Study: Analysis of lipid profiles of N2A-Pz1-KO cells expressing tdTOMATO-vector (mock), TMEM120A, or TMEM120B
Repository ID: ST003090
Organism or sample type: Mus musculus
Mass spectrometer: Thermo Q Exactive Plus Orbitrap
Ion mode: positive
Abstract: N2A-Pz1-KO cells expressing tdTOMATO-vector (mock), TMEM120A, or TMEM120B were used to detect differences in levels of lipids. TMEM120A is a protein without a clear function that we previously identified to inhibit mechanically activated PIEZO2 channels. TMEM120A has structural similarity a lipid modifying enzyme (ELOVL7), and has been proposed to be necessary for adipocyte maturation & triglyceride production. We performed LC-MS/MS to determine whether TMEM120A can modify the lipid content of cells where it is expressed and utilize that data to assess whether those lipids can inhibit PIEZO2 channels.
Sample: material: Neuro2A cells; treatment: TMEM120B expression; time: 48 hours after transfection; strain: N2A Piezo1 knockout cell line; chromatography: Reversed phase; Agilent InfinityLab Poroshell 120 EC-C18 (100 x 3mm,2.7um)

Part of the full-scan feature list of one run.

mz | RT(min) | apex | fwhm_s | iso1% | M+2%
802.5934 | 13.57 | 1.9e5 | 11 | - | -
660.6000 | 13.57 | 1.0e5 | 6 | - | -
710.5597 | 13.57 | 9.8e4 | 4 | - | -
788.5182 | 13.57 | 7.7e5 | 7 | 37 | -
844.6407 | 13.57 | 5.7e5 | 11 | 49 | 16
769.5455 | 13.57 | 3.2e5 | 9 | - | -
822.6755 | 13.57 | 1.3e5 | 4 | - | -
403.2317 | 13.57 | 1.2e5 | 4 | - | -
353.1739 | 13.57 | 1.1e5 | 11 | - | -
725.5550 | 13.57 | 1.1e5 | 4 | - | -
478.3883 | 13.57 | 9.8e4 | 3 | - | -
582.4719 | 13.58 | 3.5e5 | 8 | - | -
936.6519 | 13.58 | 3.0e5 | 10 | - | -
363.3225 | 13.58 | 3.0e5 | 7 | - | -
836.6916 | 13.58 | 1.5e5 | 6 | - | -
1192.8004 | 13.58 | 1.5e5 | 5 | - | -
650.0040 | 13.58 | 1.2e5 | 10 | - | -
805.6774 | 13.58 | 1.1e5 | 6 | - | -
409.4032 | 13.58 | 8.9e4 | 3 | - | -
892.3197 | 13.59 | 5.7e5 | 7 | 44 | -
747.2882 | 13.59 | 4.9e5 | 7 | - | -
746.0607 | 13.59 | 2.5e5 | 5 | - | -
868.6039 | 13.59 | 1.9e5 | 8 | - | -
755.0806 | 13.59 | 1.7e5 | 3 | - | -
454.4611 | 13.59 | 1.6e5 | 8 | - | -
832.6403 | 13.59 | 1.5e5 | 7 | - | -
771.0672 | 13.59 | 1.3e5 | 5 | - | -
650.5109 | 13.60 | 3.5e5 | 9 | - | -
659.5963 | 13.60 | 2.5e5 | 9 | - | -
821.6719 | 13.60 | 2.0e5 | 7 | - | -
819.6934 | 13.60 | 1.8e5 | 8 | - | -
919.6249 | 13.60 | 1.6e5 | 5 | - | -
691.5458 | 13.60 | 1.5e5 | 7 | - | -
748.6000 | 13.60 | 1.4e5 | 3 | - | -
861.6674 | 13.61 | 3.0e5 | 19 | - | -
859.6030 | 13.61 | 1.8e5 | 11 | - | -
729.6058 | 13.62 | 2.0e5 | 6 | - | -
522.5964 | 13.62 | 1.0e5 | 4 | - | -
677.5295 | 13.63 | 6.7e5 | 8 | 24 | -
848.6344 | 13.63 | 1.3e5 | 5 | - | -
